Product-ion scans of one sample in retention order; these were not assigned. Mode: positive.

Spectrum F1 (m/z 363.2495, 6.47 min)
BEGIN PEAKS
[124.1231:4]
[133.0897:6]
[167.1045:5]
[223.1326:3]
[226.1236:5]
[237.1451:2]
[281.2392:6]
[284.2622:6]
[285.2408:3]
[297.0980:5]
[303.1301:5]
[361.1406:3]
[361.2331:6]
[363.2494:100]
END PEAKS

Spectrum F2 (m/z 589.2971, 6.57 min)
BEGIN PEAKS
[133.0944:5]
[141.1568:4]
[143.1037:4]
[177.1123:12]
[179.1236:4]
[207.0691:5]
[209.1122:5]
[227.2023:5]
[271.2673:7]
[279.1278:5]
[281.1082:4]
[319.2223:5]
[327.2007:5]
[359.3276:4]
[469.3506:8]
[509.4031:36]
[510.4079:12]
[511.4126:6]
[543.3121:4]
[553.4182:4]
[587.3655:6]
[589.2997:100]
END PEAKS

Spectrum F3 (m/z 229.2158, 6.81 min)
BEGIN PEAKS
[101.0573:12]
[110.1011:8]
[111.1221:9]
[156.1666:7]
[211.1326:6]
[229.2184:100]
END PEAKS

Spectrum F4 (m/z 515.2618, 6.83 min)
BEGIN PEAKS
[89.0594:1]
[133.0846:2]
[177.1123:1]
[197.2316:1]
[239.1514:5]
[261.2198:1]
[275.1002:1]
[275.2045:1]
[340.7093:1]
[347.2556:1]
[355.2734:1]
[381.2964:1]
[395.3176:2]
[396.3099:1]
[411.3167:1]
[435.2993:1]
[435.3681:22]
[436.3720:4]
[437.3416:1]
[437.3727:1]
[513.3571:3]
[515.2631:100]
END PEAKS

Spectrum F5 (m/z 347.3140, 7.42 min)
BEGIN PEAKS
[81.0683:5]
[85.0963:3]
[89.0591:31]
[95.0851:9]
[97.0983:5]
[125.1298:4]
[133.0848:19]
[134.0917:3]
[151.0949:100]
[152.1017:5]
[161.0928:3]
[179.1730:3]
[194.1918:3]
[197.2232:8]
[235.2405:7]
[236.2416:4]
[253.2508:3]
[254.2499:8]
[272.2702:3]
[327.2841:17]
[328.2899:4]
[347.3114:66]
END PEAKS

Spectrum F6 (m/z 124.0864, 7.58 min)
BEGIN PEAKS
[97.0660:9]
[124.0862:100]
END PEAKS

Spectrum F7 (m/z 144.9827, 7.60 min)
BEGIN PEAKS
[121.9648:96]
[122.9736:7]
[125.0965:6]
[131.9596:22]
[144.9807:100]
END PEAKS

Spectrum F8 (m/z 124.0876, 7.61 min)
BEGIN PEAKS
[81.0681:11]
[124.0850:100]
END PEAKS

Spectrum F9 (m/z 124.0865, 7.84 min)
BEGIN PEAKS
[123.0973:3]
[123.9618:11]
[124.0387:4]
[124.0625:3]
[124.0874:100]
END PEAKS

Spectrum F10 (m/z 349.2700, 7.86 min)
BEGIN PEAKS
[97.0990:2]
[109.0958:7]
[151.1149:5]
[155.1081:5]
[179.0693:5]
[209.1588:9]
[285.1819:4]
[306.2887:7]
[310.2795:6]
[347.2004:5]
[347.2636:9]
[349.2689:100]
END PEAKS

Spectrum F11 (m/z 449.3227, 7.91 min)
BEGIN PEAKS
[113.0568:5]
[122.1067:6]
[175.1159:5]
[195.0970:4]
[196.0910:6]
[216.0057:3]
[219.1710:4]
[240.1538:5]
[243.2001:6]
[281.1350:4]
[317.2065:5]
[322.1620:5]
[325.3143:3]
[347.3178:4]
[359.0939:3]
[365.2065:9]
[386.2014:4]
[389.2462:6]
[433.3469:4]
[445.1823:3]
[447.3044:16]
[449.3212:100]
END PEAKS

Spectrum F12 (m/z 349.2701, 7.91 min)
BEGIN PEAKS
[83.0834:9]
[93.0668:8]
[111.1201:2]
[125.1299:6]
[157.1238:3]
[167.1059:7]
[177.1630:11]
[179.1454:9]
[193.2004:10]
[195.1199:6]
[199.1671:7]
[209.1939:7]
[223.1720:3]
[235.1273:10]
[273.2521:11]
[291.2692:14]
[309.2831:10]
[347.2250:6]
[347.2989:7]
[349.2689:100]
END PEAKS

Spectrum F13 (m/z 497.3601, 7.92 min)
BEGIN PEAKS
[142.1002:8]
[151.0690:8]
[153.1641:10]
[154.0961:7]
[159.1130:8]
[203.1351:10]
[209.1118:8]
[237.1149:9]
[245.0882:9]
[281.1532:8]
[309.1636:9]
[351.2772:7]
[381.2800:27]
[382.2834:28]
[419.3601:8]
[439.3141:12]
[455.3541:12]
[480.4422:10]
[481.4377:9]
[482.3477:9]
[495.3476:13]
[497.3547:100]
END PEAKS

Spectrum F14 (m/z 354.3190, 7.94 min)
BEGIN PEAKS
[137.0910:22]
[148.0831:28]
[177.1241:21]
[189.1624:19]
[207.2036:25]
[208.1039:21]
[219.2019:20]
[221.1871:20]
[267.1622:16]
[273.2643:44]
[285.2563:22]
[291.2672:40]
[293.2842:32]
[299.2319:24]
[307.2584:65]
[308.2721:19]
[331.3093:100]
[332.3073:15]
[337.3129:19]
[350.3000:25]
[352.3002:17]
[354.3168:75]
END PEAKS

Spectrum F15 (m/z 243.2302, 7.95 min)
BEGIN PEAKS
[89.0576:8]
[111.1221:15]
[117.0900:6]
[125.0892:12]
[131.1100:11]
[143.1019:6]
[159.1343:7]
[164.0792:6]
[179.0986:10]
[201.1049:7]
[203.1316:10]
[215.1941:16]
[217.2038:5]
[223.2012:8]
[243.2284:100]
END PEAKS

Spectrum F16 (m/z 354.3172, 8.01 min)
BEGIN PEAKS
[95.0810:30]
[121.1034:29]
[137.1288:25]
[139.1501:37]
[161.1080:22]
[222.0428:20]
[225.0776:27]
[232.1160:21]
[269.2798:22]
[275.1580:34]
[282.1217:24]
[291.2664:22]
[307.2655:86]
[308.2726:25]
[311.2301:27]
[331.3008:100]
[332.3105:54]
[335.3411:27]
[337.3092:23]
[338.3316:41]
[352.2245:18]
[354.3215:61]
END PEAKS

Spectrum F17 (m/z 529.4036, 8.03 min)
BEGIN PEAKS
[87.0466:5]
[116.1079:6]
[127.1475:6]
[175.0766:6]
[177.1146:8]
[189.1619:6]
[199.1551:5]
[203.1780:10]
[207.0989:7]
[213.1669:11]
[215.1863:6]
[236.1408:6]
[263.1954:5]
[281.1245:5]
[284.2141:5]
[301.2185:6]
[327.2111:9]
[362.2426:6]
[393.2211:5]
[527.3813:13]
[527.4124:8]
[529.4014:100]
END PEAKS

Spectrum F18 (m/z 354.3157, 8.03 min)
BEGIN PEAKS
[95.0765:21]
[137.1371:21]
[147.1137:16]
[155.1181:26]
[155.1431:19]
[169.1131:24]
[177.1542:17]
[183.1896:18]
[198.1275:14]
[202.9849:15]
[207.0844:14]
[209.1881:13]
[236.1107:18]
[279.2633:30]
[297.2894:13]
[307.2697:41]
[319.2964:18]
[321.3132:15]
[326.2133:24]
[331.2902:16]
[332.3035:27]
[354.3161:100]
END PEAKS

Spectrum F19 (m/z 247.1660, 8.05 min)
BEGIN PEAKS
[124.0856:100]
[125.0903:28]
[126.9443:4]
[169.1045:16]
[247.1637:84]
END PEAKS

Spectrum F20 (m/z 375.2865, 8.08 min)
BEGIN PEAKS
[133.0850:6]
[151.0944:19]
[299.2977:5]
[313.3135:13]
[359.2087:11]
[373.2375:20]
[373.2731:19]
[375.2849:100]
END PEAKS

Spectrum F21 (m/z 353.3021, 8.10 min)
BEGIN PEAKS
[99.0785:19]
[151.1136:16]
[207.1671:19]
[219.2051:17]
[225.0696:19]
[231.1404:17]
[235.2459:20]
[293.1718:16]
[305.2755:8]
[313.2847:18]
[316.2650:14]
[331.3069:19]
[332.3133:26]
[335.2877:37]
[351.1757:21]
[351.2116:13]
[351.2910:20]
[351.3205:17]
[353.3005:100]
END PEAKS

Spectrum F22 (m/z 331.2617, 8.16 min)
BEGIN PEAKS
[120.0817:13]
[121.0985:12]
[137.1315:13]
[161.0992:28]
[163.1062:11]
[167.1107:11]
[173.0925:13]
[176.1526:18]
[183.1137:19]
[187.1475:12]
[189.1317:28]
[192.1123:15]
[197.1306:15]
[215.1768:12]
[230.1714:15]
[241.2102:21]
[247.1619:13]
[257.1856:12]
[261.1867:12]
[270.2786:14]
[329.2006:13]
[331.2638:100]
END PEAKS

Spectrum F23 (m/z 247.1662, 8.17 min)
BEGIN PEAKS
[95.0879:17]
[124.0869:100]
[148.0799:8]
[206.1355:8]
[247.1634:60]
END PEAKS

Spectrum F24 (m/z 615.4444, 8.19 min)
BEGIN PEAKS
[111.1157:1]
[125.0907:2]
[133.0834:2]
[147.1021:1]
[157.0899:1]
[159.1107:2]
[166.0901:1]
[175.0802:1]
[319.1844:2]
[331.1773:2]
[345.2384:1]
[347.2177:2]
[359.2000:2]
[360.1804:1]
[377.2174:1]
[391.2513:1]
[425.3352:2]
[427.3486:1]
[613.3385:2]
[613.4027:2]
[613.4366:2]
[615.4394:100]
END PEAKS

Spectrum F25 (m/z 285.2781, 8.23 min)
BEGIN PEAKS
[89.0566:18]
[161.1366:64]
[164.1152:86]
[177.1642:60]
[193.1828:83]
[201.1858:58]
[209.1837:96]
[211.0925:89]
[226.0542:100]
[229.2125:75]
[267.2643:64]
END PEAKS

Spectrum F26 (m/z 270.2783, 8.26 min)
BEGIN PEAKS
[79.0517:6]
[81.0722:6]
[85.1027:6]
[85.1183:3]
[123.0829:10]
[161.0458:6]
[167.1045:6]
[167.1732:4]
[170.0551:9]
[171.0978:7]
[183.1431:7]
[199.1600:4]
[251.2225:6]
[270.2753:100]
END PEAKS

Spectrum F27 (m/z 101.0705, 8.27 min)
BEGIN PEAKS
[100.0744:21]
[101.0700:100]
END PEAKS

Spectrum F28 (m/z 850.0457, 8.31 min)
BEGIN PEAKS
[103.0413:6]
[153.0892:6]
[161.0940:6]
[227.9206:7]
[246.9395:6]
[247.0081:5]
[256.9662:5]
[317.1802:6]
[324.9194:5]
[358.9454:6]
[439.9894:6]
[463.2036:6]
[563.9502:7]
[660.4525:5]
[675.9754:16]
[695.9849:9]
[808.0037:100]
[808.9910:19]
[847.5504:12]
[847.5926:7]
[847.6621:6]
[850.0422:35]
END PEAKS

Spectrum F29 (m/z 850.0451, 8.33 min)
BEGIN PEAKS
[195.0979:8]
[238.9641:8]
[247.9213:8]
[256.9622:8]
[267.1674:8]
[307.2006:9]
[319.9333:13]
[379.2209:8]
[393.2255:8]
[543.9570:11]
[547.4066:10]
[583.9681:11]
[584.0021:15]
[615.4476:8]
[655.9637:11]
[675.9821:27]
[807.9169:8]
[808.0021:100]
[809.0042:27]
[847.5475:8]
[847.5895:11]
[850.0479:68]
END PEAKS

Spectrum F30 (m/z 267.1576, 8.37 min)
BEGIN PEAKS
[87.9690:8]
[161.1315:6]
[167.1763:11]
[199.1137:7]
[223.1268:7]
[250.1532:6]
[265.1029:8]
[267.1553:100]
END PEAKS

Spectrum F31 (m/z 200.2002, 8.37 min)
BEGIN PEAKS
[88.0723:19]
[141.0920:22]
[200.2036:100]
END PEAKS

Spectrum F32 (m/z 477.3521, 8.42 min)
BEGIN PEAKS
[123.0437:9]
[127.1078:3]
[177.1262:9]
[195.1025:7]
[279.2247:2]
[288.0436:3]
[333.2858:5]
[337.0898:5]
[339.3467:3]
[363.1661:6]
[388.3393:5]
[389.3752:3]
[416.2324:4]
[418.3630:4]
[441.3181:9]
[459.3597:6]
[460.3620:7]
[474.3284:7]
[477.3535:100]
END PEAKS

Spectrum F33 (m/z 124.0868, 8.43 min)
BEGIN PEAKS
[122.9349:1]
[123.0768:1]
[123.0955:2]
[123.9644:15]
[124.0372:1]
[124.0631:1]
[124.0862:100]
END PEAKS

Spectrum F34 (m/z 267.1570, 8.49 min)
BEGIN PEAKS
[127.0741:100]
[177.1619:58]
[180.1406:68]
[203.1380:91]
[211.1420:68]
[219.1344:62]
[223.2022:58]
[249.1503:70]
END PEAKS

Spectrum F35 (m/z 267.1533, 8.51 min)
BEGIN PEAKS
[109.0612:10]
[111.0832:18]
[223.1312:13]
[228.0606:14]
[249.1479:12]
[251.1598:16]
[267.1538:100]
END PEAKS

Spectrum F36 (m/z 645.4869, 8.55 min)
BEGIN PEAKS
[103.0716:6]
[109.0623:8]
[117.0929:5]
[127.0764:5]
[153.0930:5]
[185.1439:5]
[211.1442:8]
[229.1196:5]
[234.1663:5]
[245.0942:5]
[263.1428:5]
[273.2405:5]
[343.1883:5]
[347.2231:13]
[392.2491:5]
[399.2525:5]
[411.3648:5]
[421.2858:6]
[629.4171:5]
[642.4677:5]
[643.4707:50]
[645.4845:100]
END PEAKS

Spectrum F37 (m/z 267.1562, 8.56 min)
BEGIN PEAKS
[97.0994:12]
[111.0837:15]
[123.0730:11]
[165.1636:4]
[213.1311:11]
[228.2263:11]
[231.1031:15]
[232.1733:7]
[238.1081:17]
[267.1556:100]
END PEAKS

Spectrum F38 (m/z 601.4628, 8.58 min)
BEGIN PEAKS
[129.0163:6]
[161.0603:5]
[169.0790:7]
[175.1351:5]
[177.1073:6]
[191.1005:6]
[199.1516:5]
[205.1371:5]
[219.1194:6]
[228.1434:5]
[245.2226:5]
[292.2559:6]
[299.2524:5]
[310.2293:5]
[341.3253:6]
[345.1969:9]
[365.1555:5]
[411.3638:6]
[582.5429:5]
[599.3511:5]
[599.4406:24]
[601.4586:100]
END PEAKS

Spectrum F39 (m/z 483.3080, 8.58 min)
BEGIN PEAKS
[93.0689:6]
[99.0445:8]
[127.0744:7]
[149.1300:5]
[167.1053:7]
[171.1328:4]
[183.1494:8]
[185.1525:8]
[203.1419:5]
[211.1978:4]
[229.1428:7]
[238.2266:6]
[251.1315:5]
[271.1634:5]
[318.0187:5]
[339.3198:4]
[355.1444:4]
[440.0755:5]
[462.2849:5]
[468.3848:7]
[481.3645:5]
[483.3101:100]
END PEAKS

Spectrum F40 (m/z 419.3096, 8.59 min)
BEGIN PEAKS
[101.0767:34]
[109.1025:21]
[133.1058:32]
[136.1021:10]
[137.1344:25]
[149.1292:21]
[163.1415:31]
[164.0819:19]
[190.1178:24]
[203.0517:29]
[220.1694:15]
[346.0510:5]
[361.1078:22]
[400.2444:10]
[416.8179:11]
[417.0631:21]
[417.3279:32]
[419.3086:100]
END PEAKS

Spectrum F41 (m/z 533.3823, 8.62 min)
BEGIN PEAKS
[133.0899:4]
[171.1449:5]
[172.1417:4]
[175.1319:5]
[203.1225:4]
[211.1505:4]
[231.1380:4]
[251.0573:5]
[262.2627:4]
[263.2348:10]
[264.2461:5]
[277.1436:4]
[278.2444:4]
[280.2596:10]
[296.2581:17]
[297.2649:5]
[298.2715:10]
[415.3593:4]
[447.2673:4]
[531.3633:7]
[531.4250:6]
[533.3812:100]
END PEAKS

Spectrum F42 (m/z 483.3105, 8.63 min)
BEGIN PEAKS
[143.1031:87]
[175.1144:81]
[184.1359:68]
[191.1785:65]
[215.1387:41]
[225.0610:86]
[279.1434:45]
[283.1502:41]
[295.1432:100]
[299.1958:54]
[311.3093:55]
[313.0982:58]
[317.1661:93]
[337.3050:96]
[341.2664:57]
[415.0010:64]
[435.3474:51]
[480.3930:57]
END PEAKS

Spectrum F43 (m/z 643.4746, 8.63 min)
BEGIN PEAKS
[97.0669:15]
[109.1006:12]
[135.0817:9]
[167.1006:12]
[168.1422:10]
[172.1495:9]
[199.1754:9]
[215.1238:12]
[241.1723:10]
[241.1974:9]
[274.9087:11]
[283.2617:11]
[293.1923:11]
[346.2548:8]
[352.2440:14]
[413.3413:11]
[427.3591:8]
[459.2945:10]
[581.4609:11]
[640.4070:18]
[641.4236:24]
[643.4709:100]
END PEAKS

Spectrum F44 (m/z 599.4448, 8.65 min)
BEGIN PEAKS
[109.1000:2]
[175.1354:1]
[179.1815:1]
[189.1605:1]
[234.1747:2]
[243.2100:1]
[285.1197:1]
[301.0747:1]
[312.3189:1]
[324.2627:1]
[339.3019:1]
[362.3387:1]
[371.2254:1]
[424.3730:1]
[476.2946:1]
[521.4286:1]
[539.4324:1]
[580.5199:1]
[596.5218:2]
[597.4362:3]
[597.5178:1]
[599.4476:100]
END PEAKS

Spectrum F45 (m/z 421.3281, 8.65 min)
BEGIN PEAKS
[99.0412:9]
[161.1296:8]
[187.1496:10]
[217.1562:11]
[221.0481:10]
[249.1050:4]
[297.2609:15]
[321.1358:7]
[331.2087:4]
[339.1942:13]
[377.3192:15]
[389.1300:6]
[404.3210:10]
[405.3259:9]
[419.2989:25]
[419.3446:5]
[421.3243:100]
END PEAKS

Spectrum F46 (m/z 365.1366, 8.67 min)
BEGIN PEAKS
[93.0697:21]
[99.0729:19]
[107.0818:6]
[109.0995:13]
[167.0510:16]
[169.0714:12]
[177.1262:15]
[205.1917:14]
[209.1169:9]
[227.2073:14]
[293.2136:9]
[297.1149:18]
[303.3067:4]
[304.2820:15]
[321.3150:7]
[327.1437:16]
[329.2670:10]
[345.2538:13]
[349.3416:10]
[365.1406:100]
END PEAKS

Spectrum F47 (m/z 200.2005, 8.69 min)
BEGIN PEAKS
[169.0525:3]
[200.1998:100]
END PEAKS

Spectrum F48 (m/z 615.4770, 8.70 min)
BEGIN PEAKS
[115.0765:6]
[119.0873:8]
[163.1469:6]
[186.1353:7]
[201.1425:5]
[205.1263:10]
[209.1268:5]
[245.1856:6]
[245.8879:5]
[277.1756:10]
[299.2767:6]
[333.1763:6]
[352.1797:5]
[353.1046:5]
[363.2801:4]
[371.3430:5]
[411.3549:11]
[412.0370:5]
[412.3621:9]
[613.4490:7]
[613.4880:8]
[615.4760:100]
END PEAKS

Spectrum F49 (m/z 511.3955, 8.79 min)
BEGIN PEAKS
[142.9384:17]
[160.9466:3]
[175.1099:3]
[191.1724:4]
[193.1606:5]
[199.1261:3]
[203.1228:3]
[219.2050:3]
[226.2145:4]
[250.2454:3]
[254.2397:3]
[268.2537:3]
[282.3308:4]
[283.1670:4]
[291.2202:6]
[299.2175:6]
[329.2464:4]
[381.3024:3]
[494.4503:8]
[509.4195:8]
[509.4895:3]
[511.3951:100]
END PEAKS

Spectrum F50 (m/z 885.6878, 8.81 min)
BEGIN PEAKS
[97.0986:7]
[113.1334:39]
[117.0903:38]
[118.0952:7]
[133.0854:9]
[171.1710:36]
[175.1322:7]
[229.2144:100]
[230.2195:12]
[233.1738:25]
[247.2217:9]
[287.2563:75]
[288.2636:8]
[309.2256:8]
[345.3069:12]
[363.3136:9]
[403.3453:6]
[426.3333:6]
[479.3898:6]
[599.4372:8]
[843.9846:6]
[885.6881:11]
END PEAKS

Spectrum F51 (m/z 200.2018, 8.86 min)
BEGIN PEAKS
[199.0995:20]
[200.0463:5]
[200.0722:27]
[200.1180:16]
[200.1682:21]
[200.1992:100]
END PEAKS

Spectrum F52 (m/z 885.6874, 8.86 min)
BEGIN PEAKS
[93.0665:19]
[101.0965:34]
[113.1332:57]
[116.0801:19]
[117.0905:73]
[143.1071:14]
[159.1375:31]
[175.1384:17]
[215.1562:35]
[217.1073:19]
[229.2173:100]
[233.1759:23]
[247.2240:37]
[249.1477:16]
[261.1716:14]
[277.2038:14]
[287.2574:65]
[351.2447:16]
[523.3947:15]
[577.4965:14]
[843.9901:18]
[885.6927:30]
END PEAKS

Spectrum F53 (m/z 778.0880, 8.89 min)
BEGIN PEAKS
[95.0875:10]
[115.0750:12]
[163.1130:21]
[201.1886:10]
[225.9382:14]
[233.1726:10]
[246.9294:9]
[255.2275:11]
[259.2093:9]
[311.2883:11]
[342.7542:11]
[343.2789:11]
[429.9562:19]
[433.2961:11]
[449.9536:13]
[453.3628:10]
[561.9584:10]
[693.9952:100]
[694.9946:12]
[736.0356:30]
[775.5770:14]
[778.0787:50]
END PEAKS

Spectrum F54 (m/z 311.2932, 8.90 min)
BEGIN PEAKS
[99.0831:40]
[109.0995:100]
[169.1205:28]
[183.1087:27]
[193.1638:29]
[199.1141:25]
[199.1723:30]
[200.1704:26]
[201.0395:24]
[210.1296:25]
[211.1711:27]
[213.1130:29]
[217.1544:20]
[247.2485:25]
[265.2465:50]
[266.1030:30]
[271.2818:23]
[275.1937:24]
[292.1958:67]
[293.2018:29]
[294.2383:31]
[302.3143:28]
END PEAKS

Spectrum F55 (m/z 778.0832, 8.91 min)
BEGIN PEAKS
[115.0741:18]
[171.1401:7]
[183.1053:8]
[193.1419:7]
[235.9769:7]
[243.9399:8]
[245.9384:10]
[318.9217:7]
[347.9854:10]
[371.2337:7]
[449.9485:10]
[541.9517:8]
[561.9695:27]
[675.9829:7]
[693.9960:100]
[694.1346:9]
[694.9845:12]
[736.0358:47]
[775.5803:10]
[775.6276:12]
[776.5806:9]
[778.0778:41]
END PEAKS

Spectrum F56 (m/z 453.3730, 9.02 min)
BEGIN PEAKS
[93.0666:27]
[95.0839:40]
[117.0907:22]
[177.1619:20]
[185.1552:23]
[191.1855:26]
[198.1834:19]
[203.1844:69]
[204.1118:20]
[204.1771:18]
[215.1778:25]
[219.1478:22]
[228.1009:24]
[233.1165:29]
[241.1976:21]
[245.2168:21]
[251.1598:19]
[275.2060:40]
[293.2356:20]
[299.1475:24]
[393.3471:38]
[453.3773:100]
END PEAKS

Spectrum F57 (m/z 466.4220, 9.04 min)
BEGIN PEAKS
[93.0726:4]
[95.0846:4]
[99.0816:5]
[101.0555:5]
[113.0600:5]
[121.0981:4]
[133.0873:4]
[198.1809:8]
[206.1269:4]
[219.1228:4]
[226.2170:100]
[227.2204:39]
[244.2265:57]
[245.2287:18]
[254.2472:7]
[281.1785:4]
[283.1746:8]
[429.3239:4]
[445.3725:6]
[449.3279:3]
[464.3099:6]
[466.4248:10]
END PEAKS

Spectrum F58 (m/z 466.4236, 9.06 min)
BEGIN PEAKS
[113.0694:12]
[137.0993:9]
[155.1018:8]
[177.1166:9]
[184.0812:4]
[191.1449:7]
[195.1643:3]
[225.1836:5]
[226.2140:100]
[227.2172:14]
[244.2272:63]
[245.2376:11]
[265.1540:7]
[271.2616:3]
[299.0721:7]
[365.2410:7]
[444.7303:2]
[449.3980:5]
[462.8576:5]
[464.3125:2]
[464.7923:2]
[466.4222:10]
END PEAKS

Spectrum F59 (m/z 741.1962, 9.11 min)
BEGIN PEAKS
[167.0521:8]
[168.0557:5]
[225.0439:7]
[233.1721:11]
[239.0926:14]
[281.0525:10]
[291.2105:8]
[299.0622:100]
[300.0605:25]
[301.0591:10]
[341.0148:6]
[355.0665:25]
[357.0670:6]
[359.0253:18]
[360.0241:10]
[415.0365:13]
[429.0874:35]
[430.0930:15]
[431.0843:6]
[503.1064:49]
[504.1065:24]
[505.1118:7]
END PEAKS

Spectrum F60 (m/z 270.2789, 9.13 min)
BEGIN PEAKS
[99.0797:28]
[175.1461:14]
[186.0167:12]
[210.1411:18]
[211.2023:16]
[223.2023:20]
[225.1322:8]
[233.1530:19]
[251.2037:13]
[253.1026:15]
[270.2823:100]
END PEAKS

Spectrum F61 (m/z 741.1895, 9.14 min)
BEGIN PEAKS
[167.0556:21]
[239.0988:48]
[281.0543:27]
[291.2155:29]
[299.0586:100]
[300.0581:28]
[300.0863:23]
[312.0432:20]
[344.9803:31]
[355.0708:32]
[359.0386:21]
[361.0307:26]
[399.2865:20]
[423.3429:21]
[429.0920:48]
[430.0926:19]
[466.3433:22]
[487.3004:23]
[503.1100:62]
[719.7465:31]
[738.5789:20]
[739.6060:24]
END PEAKS

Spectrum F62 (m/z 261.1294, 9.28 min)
BEGIN PEAKS
[123.0864:20]
[141.1579:12]
[201.1997:12]
[259.2405:9]
[261.1302:100]
END PEAKS

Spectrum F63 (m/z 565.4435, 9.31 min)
BEGIN PEAKS
[109.1041:4]
[117.0891:12]
[141.1311:5]
[175.1296:7]
[177.0882:4]
[229.2122:5]
[233.1801:9]
[251.2016:5]
[260.1684:6]
[263.1987:4]
[299.3075:5]
[310.3087:9]
[327.3260:6]
[327.3469:5]
[366.2575:4]
[408.2901:4]
[505.3481:4]
[547.5718:4]
[562.5125:4]
[563.3690:5]
[563.4602:4]
[565.4427:100]
END PEAKS

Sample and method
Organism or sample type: Homo sapiens
MS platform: maXis
Preparation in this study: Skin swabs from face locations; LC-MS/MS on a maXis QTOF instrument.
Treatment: Colgate facial cleanser
Time: day 1, 24 hours after first use
Material: facial skin swab
Project: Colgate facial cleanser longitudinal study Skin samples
